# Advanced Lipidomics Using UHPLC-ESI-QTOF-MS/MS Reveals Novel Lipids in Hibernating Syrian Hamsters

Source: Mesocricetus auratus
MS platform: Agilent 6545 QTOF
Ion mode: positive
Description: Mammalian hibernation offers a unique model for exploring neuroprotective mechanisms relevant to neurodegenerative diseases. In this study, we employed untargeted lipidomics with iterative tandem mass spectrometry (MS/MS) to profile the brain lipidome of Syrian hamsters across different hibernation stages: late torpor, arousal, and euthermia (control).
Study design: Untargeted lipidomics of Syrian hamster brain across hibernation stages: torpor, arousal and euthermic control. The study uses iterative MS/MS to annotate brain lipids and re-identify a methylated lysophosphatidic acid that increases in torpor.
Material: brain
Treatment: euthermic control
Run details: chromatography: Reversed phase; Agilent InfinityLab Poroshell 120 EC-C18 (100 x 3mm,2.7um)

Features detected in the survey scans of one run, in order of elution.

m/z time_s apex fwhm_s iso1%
823.713 737 2.4e3 30 -
809.697 737 2.0e3 23 -
921.311 737 1.6e3 5 -
723.624 737 9.8e2 6 -
190.126 737 9.4e2 19 -
907.767 737 9.2e2 14 -
818.664 738 2.6e3 6 54
928.748 738 1.6e3 7 58
892.675 738 1.4e3 6 -
643.595 738 9.3e2 24 -
899.743 738 8.7e2 6 -
759.653 738 7.4e2 5 -
650.645 739 4.3e3 4 -
589.530 739 3.6e3 23 38
902.732 739 2.3e3 7 56
672.627 739 2.3e3 4 -
866.661 739 2.2e3 6 65
724.659 739 2.0e3 8 41
826.709 739 1.4e3 12 -
419.351 739 1.2e3 19 -
194.118 739 7.8e2 10 -
355.368 739 7.7e2 6 -
272.259 739 7.6e2 19 -
775.647 739 6.9e2 7 -
476.417 739 6.8e2 4 -
674.610 740 2.2e3 4 -
752.719 740 1.2e3 13 -
166.159 740 9.5e2 344 -
107.967 740 7.8e2 8 -
950.906 740 7.1e2 9 -
624.617 741 4.6e3 30 32
726.707 741 2.4e3 4 -
668.650 741 2.3e3 4 42
636.633 741 1.4e3 9 -
991.936 741 1.2e3 28 75
613.585 741 1.0e3 6 -
676.621 741 9.4e2 10 -
679.635 741 9.0e2 21 -
256.977 741 6.5e2 10 -
594.629 742 2.1e3 4 -
165.965 742 1.4e3 49 -
671.627 742 1.4e3 4 -
566.565 742 1.3e3 28 -
835.716 742 1.3e3 11 -
690.633 742 1.2e3 5 -
892.832 742 9.6e2 8 -
370.387 742 7.4e2 14 -
808.618 743 3.3e3 5 46
878.705 743 3.3e3 5 54
614.572 743 3.3e3 5 52
830.602 743 2.2e3 4 -
838.735 743 2.1e3 31 -
834.634 743 1.9e3 4 -
1035.782 743 1.3e3 7 80
796.700 743 1.1e3 25 -
226.989 743 9.4e2 32 -
625.518 743 8.8e2 5 -
817.653 743 8.7e2 11 -
782.684 743 8.6e2 21 -
812.654 744 4.7e3 5 -
817.713 744 3.5e3 6 55
425.399 744 2.7e3 5 -
619.527 744 2.6e3 6 56
1036.357 744 2.0e3 5 -
994.329 744 1.9e3 6 90
957.736 744 1.3e3 16 -
973.816 744 1.3e3 13 -
951.776 744 1.3e3 6 64
635.500 744 1.2e3 7 -
169.967 744 1.1e3 153 -
842.693 744 1.0e3 12 -
623.504 744 9.5e2 4 -
444.308 744 8.3e2 46 -
396.309 744 7.7e2 13 -
681.579 744 7.4e2 7 -
781.702 744 7.3e2 12 -
655.564 745 2.1e3 4 -
671.538 745 2.0e3 5 -
1035.356 745 1.7e3 5 -
853.741 745 1.5e3 5 57
327.382 745 1.2e3 357 -
795.716 745 8.4e2 12 -
629.549 745 8.3e2 6 -
465.333 745 6.1e2 8 -
312.362 746 1.1e3 16 -
884.707 746 1.0e3 5 -
110.084 746 8.3e2 21 -
670.594 746 7.9e2 6 -
929.788 746 7.0e2 5 -
386.382 746 6.4e2 7 -
673.573 747 4.5e3 5 41
647.558 747 2.5e3 5 52
663.532 747 2.0e3 4 -
971.800 747 9.9e2 11 75
621.627 747 9.9e2 26 -
633.582 747 9.7e2 5 -
601.519 747 6.4e2 6 -
851.745 748 4.1e3 27 -
689.547 748 2.6e3 5 53
858.697 748 1.5e3 10 -
